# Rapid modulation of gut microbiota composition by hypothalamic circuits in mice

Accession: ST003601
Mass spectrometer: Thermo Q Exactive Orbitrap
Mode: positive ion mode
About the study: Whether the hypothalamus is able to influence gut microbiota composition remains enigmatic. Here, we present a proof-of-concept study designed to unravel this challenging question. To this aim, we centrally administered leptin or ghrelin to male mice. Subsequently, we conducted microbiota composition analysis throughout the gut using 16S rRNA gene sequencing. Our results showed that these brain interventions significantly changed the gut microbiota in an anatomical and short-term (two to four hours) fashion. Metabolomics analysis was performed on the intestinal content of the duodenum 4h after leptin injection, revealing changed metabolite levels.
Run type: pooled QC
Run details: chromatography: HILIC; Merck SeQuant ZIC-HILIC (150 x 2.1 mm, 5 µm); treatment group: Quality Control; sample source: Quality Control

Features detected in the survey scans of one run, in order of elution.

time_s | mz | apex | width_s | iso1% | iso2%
952 | 388.2548 | 6.0e5 | 13 | - | -
952 | 361.2441 | 2.8e5 | 16 | - | -
952 | 342.1767 | 2.3e5 | 13 | - | -
952 | 165.0509 | 2.3e5 | 29 | - | -
952 | 414.2708 | 2.1e5 | 13 | - | -
952 | 107.9669 | 1.8e5 | 51 | - | -
952 | 103.0865 | 1.5e5 | 577 | - | -
952 | 132.0967 | 1.4e5 | 29 | - | -
952 | 371.2398 | 1.1e5 | 19 | - | -
952 | 209.9459 | 6.8e4 | 70 | - | -
952 | 166.0789 | 6.6e4 | 29 | - | -
952 | 94.0451 | 5.5e4 | 51 | - | -
952 | 348.3103 | 4.6e4 | 22 | - | -
952 | 145.0970 | 4.2e4 | 29 | - | -
952 | 153.1021 | 4.0e4 | 106 | - | -
952 | 80.9479 | 3.8e4 | 41 | - | -
956 | 271.1523 | 1.1e6 | 13 | 25 | -
956 | 123.0552 | 1.0e6 | 16 | - | -
956 | 151.0352 | 7.3e5 | 51 | 6 | 13
956 | 541.2978 | 5.2e5 | 13 | - | -
956 | 418.2654 | 4.5e5 | 16 | - | -
956 | 67.0418 | 4.2e5 | 25 | - | -
956 | 492.2420 | 2.4e5 | 16 | 31 | -
956 | 228.1283 | 1.5e5 | 105 | - | -
956 | 132.1071 | 1.4e5 | 60 | - | -
956 | 435.2342 | 1.3e5 | 13 | - | -
956 | 92.0592 | 1.2e5 | 25 | - | -
956 | 192.0617 | 1.2e5 | 35 | - | -
956 | 90.0321 | 6.5e4 | 80 | - | -
956 | 199.9752 | 6.3e4 | 19 | - | -
956 | 388.3052 | 5.0e4 | 356 | - | -
956 | 160.1080 | 4.9e4 | 131 | - | -
956 | 139.9879 | 4.5e4 | 93 | - | -
959 | 83.0578 | 4.5e5 | 26 | - | -
959 | 280.6734 | 2.0e5 | 10 | - | -
959 | 192.0742 | 9.9e4 | 13 | - | -
959 | 74.0713 | 7.4e4 | 307 | - | -
959 | 443.2243 | 7.2e4 | 16 | - | -
959 | 114.0764 | 5.1e4 | 32 | - | -
959 | 377.3236 | 4.4e4 | 80 | - | -
962 | 331.2085 | 1.2e5 | 16 | - | -
962 | 404.2500 | 5.3e4 | 13 | - | -
965 | 375.2345 | 2.1e5 | 16 | - | -
965 | 121.0760 | 5.5e4 | 61 | - | -
965 | 85.0761 | 4.3e4 | 13 | - | -
965 | 146.0600 | 4.0e4 | 67 | - | -
968 | 164.0846 | 1.2e6 | 13 | - | -
968 | 157.0738 | 1.1e6 | 16 | - | -
968 | 311.1457 | 7.2e5 | 10 | - | -
968 | 320.1569 | 3.6e5 | 10 | - | -
968 | 269.1354 | 2.7e5 | 13 | - | -
968 | 294.2173 | 2.6e5 | 13 | - | -
968 | 93.0448 | 2.3e5 | 16 | - | -
968 | 82.0523 | 1.7e5 | 16 | - | -
968 | 324.1661 | 1.6e5 | 16 | - | -
968 | 205.1187 | 1.5e5 | 13 | - | -
968 | 194.0325 | 1.4e5 | 16 | - | -
968 | 339.1423 | 1.3e5 | 13 | - | -
968 | 342.1386 | 1.2e5 | 13 | - | -
968 | 139.0502 | 8.9e4 | 288 | - | -
968 | 249.1449 | 6.9e4 | 35 | - | -
968 | 387.0469 | 5.6e4 | 13 | - | -
968 | 216.0144 | 4.3e4 | 13 | - | -
968 | 141.0481 | 4.2e4 | 109 | - | -
972 | 79.9897 | 8.8e5 | 51 | - | -
972 | 306.1590 | 5.7e5 | 13 | - | -
972 | 187.0698 | 5.3e5 | 16 | - | -
972 | 317.2180 | 3.8e5 | 13 | - | -
972 | 164.0912 | 3.8e5 | 16 | - | -
972 | 200.0406 | 2.7e5 | 22 | - | -
972 | 333.1276 | 2.6e5 | 13 | - | -
972 | 83.0805 | 2.2e5 | 54 | - | -
972 | 365.0649 | 1.2e5 | 13 | - | -
972 | 256.0012 | 1.1e5 | 19 | - | -
972 | 115.0723 | 1.1e5 | 42 | - | -
972 | 388.2298 | 9.2e4 | 13 | - | -
972 | 165.1020 | 6.4e4 | 83 | - | -
972 | 138.0662 | 5.9e4 | 86 | - | -
972 | 224.0513 | 5.7e4 | 13 | - | -
972 | 138.0550 | 4.8e4 | 38 | - | -
972 | 186.1236 | 4.6e4 | 19 | - | -
972 | 131.1203 | 4.4e4 | 96 | - | -
972 | 95.0239 | 3.8e4 | 48 | - | -
975 | 104.0707 | 8.7e5 | 35 | - | -
975 | 409.2441 | 2.5e5 | 13 | - | -
975 | 497.2822 | 6.5e4 | 26 | - | -
978 | 274.2122 | 3.3e5 | 13 | - | -
978 | 107.9669 | 1.5e5 | 13 | - | -
978 | 349.1900 | 1.2e5 | 13 | - | -
978 | 209.0518 | 9.2e4 | 29 | - | -
978 | 471.2919 | 6.4e4 | 26 | - | -
978 | 439.2297 | 5.7e4 | 22 | - | -
978 | 161.0791 | 3.7e4 | 22 | - | -
981 | 124.0869 | 4.2e5 | 19 | - | -
981 | 114.0777 | 8.3e4 | 144 | - | -
981 | 343.2334 | 7.3e4 | 26 | - | -
981 | 436.7630 | 6.8e4 | 13 | - | -
981 | 84.0664 | 6.0e4 | 38 | - | -
981 | 148.0798 | 5.5e4 | 160 | - | -
981 | 68.0496 | 4.9e4 | 77 | - | -
981 | 122.0702 | 4.1e4 | 26 | - | -
984 | 161.1284 | 5.8e5 | 13 | - | -
984 | 347.2285 | 4.2e5 | 19 | - | -
984 | 253.1292 | 2.7e5 | 16 | - | -
984 | 278.1530 | 2.5e5 | 22 | - | -
984 | 140.0817 | 1.4e5 | 722 | - | -
984 | 883.4724 | 7.3e4 | 13 | - | -
988 | 83.0630 | 4.0e5 | 26 | - | -
988 | 303.2023 | 2.1e5 | 13 | - | -
988 | 158.1175 | 7.4e4 | 278 | - | -
988 | 122.0271 | 5.7e4 | 32 | - | -
988 | 182.0303 | 4.7e4 | 51 | - | -
988 | 256.1752 | 4.1e4 | 112 | - | -
991 | 349.2302 | 1.1e6 | 13 | - | -
991 | 176.1160 | 7.8e5 | 13 | - | -
991 | 118.0661 | 7.0e5 | 13 | - | -
991 | 489.1144 | 6.3e5 | 19 | 15 | -
991 | 156.0721 | 6.0e5 | 48 | - | -
991 | 102.0550 | 4.5e5 | 118 | - | -
991 | 130.0974 | 3.7e5 | 13 | - | -
991 | 158.0924 | 2.4e5 | 13 | - | -
991 | 70.0653 | 2.3e5 | 99 | - | -
991 | 146.1652 | 2.3e5 | 19 | - | -
991 | 288.1776 | 1.7e5 | 13 | - | -
991 | 371.2121 | 1.5e5 | 13 | - | -
991 | 184.1239 | 1.4e5 | 13 | - | -
991 | 205.0971 | 1.1e5 | 163 | - | -
991 | 184.1443 | 1.1e5 | 19 | - | -
991 | 275.0433 | 1.0e5 | 16 | - | -
991 | 358.1845 | 9.4e4 | 16 | - | -
991 | 155.0811 | 7.4e4 | 80 | - | -
991 | 136.0426 | 6.5e4 | 109 | - | -
991 | 183.0844 | 6.4e4 | 93 | - | -
991 | 166.0936 | 6.0e4 | 16 | - | -
991 | 114.0477 | 4.6e4 | 67 | - | -
991 | 444.2807 | 4.6e4 | 13 | - | -
994 | 197.1008 | 9.0e5 | 19 | 9 | 4
994 | 114.0625 | 6.9e5 | 87 | - | -
994 | 375.2345 | 4.1e5 | 16 | - | -
994 | 189.1232 | 3.5e5 | 16 | - | -
994 | 203.1389 | 3.0e5 | 54 | - | -
994 | 175.1085 | 2.9e5 | 13 | - | -
994 | 376.2955 | 2.5e5 | 221 | - | -
994 | 388.2546 | 2.5e5 | 32 | - | -
994 | 187.1077 | 2.3e5 | 54 | - | -
994 | 180.1018 | 2.0e5 | 48 | - | -
994 | 352.2956 | 1.8e5 | 201 | - | -
994 | 136.0756 | 1.5e5 | 74 | - | -
994 | 129.1045 | 1.4e5 | 48 | - | -
994 | 215.1389 | 1.3e5 | 16 | - | -
994 | 173.0920 | 1.3e5 | 71 | - | -
994 | 229.1545 | 1.1e5 | 71 | - | -
994 | 142.0611 | 1.1e5 | 54 | - | -
994 | 130.1226 | 1.0e5 | 122 | - | -
994 | 231.1699 | 1.0e5 | 45 | - | -
994 | 141.0659 | 1.0e5 | 182 | - | -
994 | 201.1232 | 1.0e5 | 22 | - | -
994 | 196.0968 | 8.9e4 | 176 | - | -
994 | 380.3266 | 8.3e4 | 128 | - | -
994 | 217.1545 | 8.0e4 | 80 | - | -
994 | 426.3211 | 7.6e4 | 38 | - | -
994 | 400.2952 | 7.5e4 | 256 | - | -
994 | 212.1392 | 7.3e4 | 22 | - | -
994 | 166.0789 | 6.2e4 | 29 | - | -
994 | 245.1857 | 5.8e4 | 70 | - | -
994 | 210.1123 | 5.5e4 | 128 | - | -
994 | 185.0921 | 4.7e4 | 16 | - | -
994 | 157.1085 | 4.6e4 | 19 | - | -
994 | 192.1083 | 4.6e4 | 67 | - | -
994 | 219.1338 | 4.2e4 | 35 | - | -
994 | 155.0752 | 4.1e4 | 45 | - | -
994 | 165.0546 | 4.0e4 | 134 | - | -
994 | 378.3110 | 3.9e4 | 38 | - | -
994 | 97.0634 | 3.8e4 | 29 | - | -
994 | 138.0429 | 3.8e4 | 22 | - | -
997 | 274.1870 | 1.5e6 | 19 | 12 | -
997 | 114.0626 | 7.4e5 | 112 | - | -
997 | 361.1977 | 2.2e5 | 13 | - | -
997 | 83.0404 | 1.7e5 | 29 | - | -
997 | 127.0325 | 1.4e5 | 262 | - | -
997 | 191.1389 | 1.3e5 | 16 | - | -
997 | 181.1334 | 1.3e5 | 16 | - | -
997 | 166.0975 | 5.8e4 | 134 | - | -
1000 | 170.0923 | 1.5e6 | 16 | - | -
1000 | 246.1809 | 6.2e5 | 16 | - | -
1000 | 338.1819 | 2.5e5 | 16 | - | -
1000 | 241.1293 | 1.6e5 | 13 | - | -
1004 | 257.1241 | 1.2e6 | 16 | 10 | -
1004 | 125.0709 | 3.4e5 | 83 | - | -
1004 | 199.1316 | 9.2e4 | 13 | - | -
1004 | 123.9408 | 6.3e4 | 13 | - | -
1004 | 360.2237 | 6.0e4 | 13 | - | -
1007 | 317.2180 | 3.1e5 | 13 | - | -
1007 | 298.1506 | 1.0e5 | 16 | - | -
1007 | 374.2394 | 7.2e4 | 13 | - | -
1007 | 575.2238 | 5.0e4 | 16 | - | -
1007 | 114.0514 | 4.3e4 | 42 | - | -
1007 | 114.0807 | 3.9e4 | 26 | - | -
1010 | 570.3242 | 1.2e6 | 16 | 29 | 6
1010 | 62.0603 | 8.6e5 | 161 | - | -
